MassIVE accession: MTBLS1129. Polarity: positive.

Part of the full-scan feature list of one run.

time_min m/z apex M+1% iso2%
5.01 318.878 1.3e4 - -
5.01 100.111 6.3e3 - -
5.01 229.143 5.6e3 - -
5.02 167.013 1.6e4 - -
5.02 255.942 1.3e4 - -
5.02 239.966 9.0e3 - -
5.02 177.950 4.5e3 - -
5.02 167.549 4.5e3 - -
5.02 273.951 3.8e3 - -
5.02 184.002 1.3e4 - -
5.02 272.257 7.8e3 - -
5.02 260.235 3.6e3 - -
5.03 236.999 5.4e3 - -
5.03 257.975 3.4e3 - -
5.05 156.041 1.0e4 - -
5.05 255.010 3.7e3 - -
5.06 200.237 2.2e4 15 -
5.07 282.903 4.0e3 - -
5.07 219.896 3.7e3 - -
5.08 288.291 2.0e4 18 -
5.08 443.229 3.4e3 39 -
5.08 218.977 3.3e3 - -
5.09 308.123 9.4e3 23 -
5.09 443.235 3.4e3 - -
5.10 229.139 3.4e3 - -
5.10 229.142 3.6e3 - -
5.11 535.205 1.3e4 25 106
5.11 318.105 1.0e4 16 47
5.12 208.943 6.8e3 - -
5.13 272.933 8.3e3 - -
5.13 218.151 6.1e3 15 -
5.14 158.961 1.1e4 - -
5.15 214.252 8.5e3 - -
5.16 257.975 3.5e3 - -
5.17 350.986 7.3e3 - -
5.17 348.988 7.1e3 - -
5.17 251.000 3.6e3 - -
5.17 329.005 3.6e3 - -
5.17 327.007 3.3e3 - -
5.17 388.304 8.3e3 27 -
5.18 177.954 4.5e3 - -
5.19 256.299 6.9e3 - -
5.19 327.177 4.0e3 - -
5.19 288.291 3.4e3 - -
5.20 255.945 1.2e4 - -
5.20 228.267 8.6e3 - -
5.21 272.933 8.4e3 - -
5.21 256.954 3.8e3 - -
5.22 217.104 3.2e3 - -
5.22 344.279 1.3e4 22 -
5.24 272.936 8.7e3 - -
5.26 272.933 8.0e3 - -
5.28 238.216 5.7e3 - -
5.28 839.664 3.2e3 - -
5.28 229.139 3.5e3 - -
5.29 255.942 1.1e4 - -
5.30 82.014 6.2e3 - -
5.31 219.896 3.9e3 - -
5.31 298.274 5.4e3 25 -
5.32 282.903 4.2e3 - -
5.32 174.127 1.4e4 13 -
5.32 320.252 3.3e3 - -
5.33 369.310 4.4e3 32 -
5.33 324.234 9.3e3 24 -
5.34 504.381 5.2e3 - -
5.34 237.002 5.0e3 - -
5.34 239.161 4.6e3 - -
5.34 177.953 4.1e3 - -
5.35 255.945 1.2e4 - -
5.35 168.029 6.6e3 - -
5.35 301.130 5.9e3 - -
5.36 218.148 5.2e3 - -
5.37 256.954 3.6e3 - -
5.38 272.933 8.4e3 - -
5.40 358.294 4.8e3 - -
5.41 126.990 5.5e3 - -
5.41 301.073 3.5e3 - -
5.41 437.193 2.2e4 23 -
5.41 453.168 6.8e3 28 -
5.41 414.325 4.3e3 29 -
5.42 415.212 6.5e3 26 -
5.42 229.139 3.6e3 - -
5.43 429.367 2.2e4 25 -
5.43 268.264 9.7e3 - -
5.43 219.899 3.5e3 - -
5.44 346.197 1.8e4 - -
5.45 238.109 2.3e4 23 -
5.45 159.076 6.2e3 - -
5.45 482.321 4.3e3 31 -
5.45 307.129 6.2e3 - -
5.45 325.137 5.8e3 18 -
5.45 521.217 3.3e3 - -
5.46 301.131 5.7e3 - -
5.46 215.093 5.5e3 - -
5.47 370.294 1.0e4 - -
5.47 395.326 3.9e3 - -
5.49 337.233 6.1e3 18 -
5.49 236.999 5.4e3 - -
5.49 293.207 7.2e3 18 -
5.50 125.085 3.5e3 - -
5.51 279.092 9.9e3 - -
5.51 457.228 4.9e3 - -
5.51 198.939 1.7e4 - -
5.51 188.919 1.4e4 - -
5.51 101.950 1.1e4 - -
5.51 231.907 1.0e4 - -
5.51 280.095 9.3e3 - -
5.51 192.939 5.8e3 - -
5.51 273.952 5.6e3 - -
5.51 100.110 4.8e3 - -
5.51 453.176 4.2e3 - -
5.51 77.037 4.1e3 - -
5.52 255.942 1.3e4 - -
5.52 539.210 1.1e4 24 -
5.52 258.281 4.5e3 - -
5.52 627.533 4.5e3 - -
5.52 318.300 1.7e4 19 -
5.53 256.954 3.9e3 - -
5.53 125.082 3.3e3 - -
5.54 218.151 4.9e3 - -
5.54 229.139 3.9e3 - -
5.54 531.267 3.8e3 - -
5.54 459.379 6.7e3 31 -
5.54 282.907 4.0e3 - -
5.55 272.200 1.0e4 - -
5.56 301.073 3.6e3 - -
5.58 255.942 1.2e4 - -
5.58 272.933 8.4e3 - -
5.58 282.903 4.6e3 - -
5.58 177.950 3.6e3 - -
5.59 236.999 4.9e3 - -
5.59 147.034 4.1e3 - -
5.59 256.958 3.4e3 - -
5.61 382.313 1.3e4 25 -
5.61 175.131 7.2e3 - -
5.62 382.317 1.3e4 25 -
5.62 399.074 1.3e4 26 -
5.62 105.033 6.0e3 - -
5.62 416.067 5.1e3 - -
5.62 186.042 4.9e3 20 -
5.62 490.289 4.0e3 - -
5.62 249.042 3.3e3 - -
5.63 353.076 1.8e4 19 -
5.63 197.553 4.2e3 - -
5.63 552.260 3.5e3 31 -
5.64 255.945 1.2e4 - -
5.64 176.554 3.5e3 - -
5.65 256.954 3.7e3 - -
5.66 236.999 4.6e3 - -
5.66 282.907 3.9e3 - -
5.66 272.936 8.1e3 - -
5.67 518.322 2.3e4 23 5
5.67 104.106 1.2e4 - -
5.67 519.324 5.8e3 20 -
5.68 228.267 1.3e4 15 -
5.68 255.942 1.1e4 - -
5.68 266.638 4.8e3 32 -
5.68 495.329 3.9e3 - -
5.69 542.324 7.1e3 31 -
5.69 325.200 4.4e3 - -
5.70 241.178 3.8e3 - -
5.71 322.270 1.4e4 20 -
5.71 252.266 7.3e3 - -
5.71 264.268 5.1e3 - -
5.71 177.954 3.6e3 - -
5.74 149.059 7.5e3 - -
5.75 282.903 4.6e3 - -
5.75 236.999 4.3e3 - -
5.75 445.340 4.2e3 - -
5.76 410.270 3.7e3 - -
5.77 147.035 4.5e3 - -
5.77 452.278 1.8e4 22 -
5.77 242.285 5.1e3 - -
5.80 308.614 5.8e3 35 -
5.80 595.266 3.6e3 34 -
5.80 516.305 1.5e4 24 -
5.80 494.550 5.2e3 - -
5.80 258.653 4.3e3 - -
5.81 304.297 1.1e4 22 -
5.81 258.278 9.2e3 17 -
5.81 578.274 8.9e3 - -
5.81 255.945 1.1e4 - -
5.82 255.193 2.0e4 - -
5.82 256.954 3.4e3 - -
5.83 267.143 1.1e4 - -
5.83 236.999 4.9e3 - -
5.84 482.323 7.3e3 27 -
5.84 256.299 5.2e3 - -
5.84 73.532 4.9e3 - -
5.84 322.293 4.7e3 20 -
5.84 275.644 4.2e3 - -
5.84 277.233 6.3e3 - -
5.85 321.262 1.2e4 - -
5.85 325.198 1.0e4 16 9
5.86 343.245 2.1e4 19 -
5.86 511.158 1.4e4 26 6
5.86 284.295 7.8e3 - -
5.86 527.130 7.7e3 24 14
5.86 344.245 3.4e3 - -
5.87 415.351 1.1e4 32 -
5.87 279.233 8.5e3 - -
5.88 279.229 7.7e3 - -
5.88 337.272 4.1e3 - -
5.88 478.293 8.3e3 28 -
5.90 502.289 5.1e3 - -
5.91 321.623 4.6e3 32 -
5.91 604.291 6.0e3 38 -
5.91 240.099 3.5e3 - -
5.92 442.351 1.2e4 29 9
5.92 542.319 9.8e3 31 -
5.92 544.339 9.6e3 26 -
5.92 237.002 4.0e3 - -
5.92 271.656 3.7e3 - -
5.92 61.008 7.7e3 - -
5.92 291.646 3.5e3 - -
5.92 133.062 3.3e3 - -
5.93 440.275 4.3e3 24 -
5.94 605.549 5.7e3 38 -
5.94 218.148 4.2e3 - -
5.94 255.942 1.1e4 - -
5.94 139.018 4.5e3 - -
5.94 282.903 4.0e3 - -
5.95 125.084 4.2e3 - -
5.96 260.638 1.6e4 32 -
5.96 504.307 6.0e3 - -
5.96 566.275 4.2e3 29 -
5.96 229.139 3.8e3 - -
5.96 398.325 2.1e4 23 4
5.96 504.302 7.1e3 25 -
5.97 526.291 7.5e3 28 -
5.97 218.151 4.0e3 - -
5.99 516.241 9.0e3 23 -
5.99 303.645 8.8e3 34 -
5.99 460.278 6.7e3 27 -
5.99 473.196 1.5e4 21 -
5.99 386.326 1.2e4 23 -
5.99 500.274 1.0e4 - -
5.99 457.400 8.7e3 32 -
5.99 337.272 7.2e3 22 -
5.99 455.188 4.5e3 - -
6.01 177.954 5.1e3 - -
6.01 518.286 3.9e3 56 -
6.01 88.952 2.3e4 - -
6.01 188.918 1.6e4 - -
6.01 316.054 1.2e4 - -
6.01 318.876 1.2e4 - -
6.01 151.034 7.3e3 - -
6.01 319.194 6.0e3 - -
6.01 77.038 5.2e3 - -
6.02 545.339 2.0e4 15 -
6.02 330.119 9.4e3 - -
6.02 483.246 9.3e3 26 -
6.02 627.296 7.5e3 57 16
6.02 550.304 4.4e3 - -
6.02 542.562 3.7e3 - -
6.02 539.313 2.0e4 60 -
6.02 459.356 1.8e4 - -
6.02 279.821 1.4e4 - -
6.02 558.290 1.2e4 22 8
6.02 272.159 1.0e4 17 -
6.02 313.634 1.0e4 42 -
6.02 520.870 9.9e3 37 -
6.02 566.321 8.6e3 30 -
6.02 588.314 7.4e3 40 -
6.02 272.662 6.5e3 - -
6.02 292.148 5.5e3 - -
6.02 330.616 4.7e3 - -
6.02 240.099 4.3e3 - -
6.02 308.623 3.9e3 37 -
6.02 551.313 3.5e3 53 -
6.02 626.273 3.4e3 - -
6.03 621.281 1.5e4 26 -
6.03 280.650 1.4e4 - -
6.03 327.077 4.6e3 - -
6.03 472.339 3.3e3 33 -
6.04 472.346 3.3e3 - -
6.04 436.281 1.5e4 23 -
6.05 229.142 3.8e3 - -
6.05 605.550 5.6e3 - -
6.05 237.002 4.5e3 - -
6.06 272.936 7.2e3 - -
6.07 330.335 7.3e3 - -
6.08 386.326 1.3e4 26 -
6.09 448.343 8.6e3 35 -
6.09 303.229 5.1e3 30 -
6.09 282.903 3.9e3 - -
6.11 229.139 3.8e3 - -
6.12 573.172 1.7e4 31 6
6.12 235.169 1.1e4 20 -
6.13 508.338 2.2e4 26 -
6.13 365.134 1.7e4 21 -
6.13 286.310 5.8e3 - -
6.13 301.073 4.0e3 - -
6.13 149.082 3.4e3 - -
6.14 273.650 6.2e3 - -
6.14 246.626 1.3e4 - -
6.14 492.239 6.4e3 30 -
6.14 449.195 5.9e3 19 -
6.15 476.273 9.2e3 24 -
6.15 327.232 1.4e4 22 -
6.15 570.351 8.9e3 28 -
6.16 279.092 1.1e4 - -
6.16 105.110 4.0e3 - -
6.16 301.633 7.7e3 42 -
6.16 459.250 6.2e3 - -
6.16 424.341 5.2e3 - -
6.16 457.201 5.0e3 26 -
6.17 240.099 1.4e4 10 -
6.17 515.313 1.3e4 50 -
6.17 496.743 1.2e4 - -
6.17 268.656 1.2e4 - -
6.17 336.220 9.5e3 20 -
6.17 603.296 8.5e3 - -
6.17 301.637 7.6e3 39 -
6.17 564.310 6.5e3 35 24
6.17 459.244 6.4e3 - -
6.17 295.193 4.5e3 - -
6.17 318.626 4.0e3 - -
6.17 318.118 3.6e3 - -
6.17 484.275 3.4e3 - -
6.17 309.623 2.2e4 32 -
6.17 597.280 1.4e4 35 -
6.17 276.650 1.4e4 29 -
6.17 534.294 9.6e3 28 13
6.17 478.325 9.3e3 - -
6.17 515.813 6.9e3 42 -
6.18 147.035 3.7e3 - -
6.19 125.085 4.6e3 - -
6.21 332.332 4.6e3 27 -
6.21 133.063 3.5e3 - -
6.21 81.521 2.3e4 - -
6.21 184.002 1.0e4 - -
6.21 272.933 6.7e3 - -
6.22 232.927 5.3e3 - -
6.22 229.139 4.0e3 - -
6.22 236.999 3.7e3 - -
6.23 282.903 3.3e3 - -
6.23 282.907 3.5e3 - -
6.24 217.104 4.5e3 - -
6.24 504.311 3.9e3 26 -
6.24 337.272 3.5e3 - -
6.24 303.231 8.4e3 26 -
6.24 151.034 4.7e3 - -
6.25 796.536 1.1e4 43 14
6.25 605.549 5.4e3 - -
6.26 757.466 1.1e4 37 -
6.26 600.350 6.4e3 - -
6.26 292.656 6.2e3 - -
6.27 336.309 2.3e4 20 -
6.27 538.244 1.2e4 35 -
6.27 279.096 8.7e3 - -
6.27 151.096 7.1e3 - -
6.27 555.235 6.1e3 - -
6.27 288.600 6.0e3 - -
6.27 568.337 5.5e3 35 -
6.27 329.207 4.7e3 - -
6.27 560.223 4.7e3 - -
6.27 274.602 4.3e3 - -
6.27 561.144 3.9e3 - -
6.27 473.268 1.8e4 41 -
6.27 255.628 1.8e4 24 -
6.27 490.222 1.1e4 26 -
6.27 279.092 9.8e3 - -
6.27 433.232 8.1e3 23 -
6.27 380.336 7.5e3 - -
6.27 265.600 6.0e3 - -
6.27 510.214 5.6e3 - -
6.27 375.207 4.4e3 - -
6.27 467.204 4.1e3 - -
6.28 454.679 1.6e4 - -
6.28 472.213 7.2e3 - -
6.28 247.637 5.1e3 - -
6.28 691.463 4.2e3 - -
6.28 474.262 3.5e3 - -
6.28 454.788 3.5e3 - -
6.28 492.734 3.5e3 - -
6.28 165.106 3.3e3 - -
6.28 282.277 8.7e3 - -
6.28 945.525 8.3e3 37 -
6.28 259.147 8.0e3 - -
6.28 431.187 3.9e3 - -
6.29 513.263 1.7e4 45 -
6.29 505.276 7.4e3 55 -
6.29 472.766 6.0e3 - -
6.29 619.261 4.5e3 - -
6.29 474.749 4.4e3 - -
6.29 739.899 4.3e3 69 -
6.29 692.483 3.9e3 36 -
6.29 301.636 1.8e4 23 -
6.29 486.298 1.5e4 65 -
6.29 482.739 9.8e3 45 -
6.29 752.940 7.9e3 36 -
6.29 971.592 5.6e3 60 -
6.29 506.278 3.7e3 - -
6.29 304.609 3.5e3 - -
6.30 503.281 7.2e3 - -
6.30 993.116 6.4e3 38 -
6.30 647.433 5.7e3 - -
6.30 140.543 4.9e3 - -
6.30 685.392 4.9e3 41 -
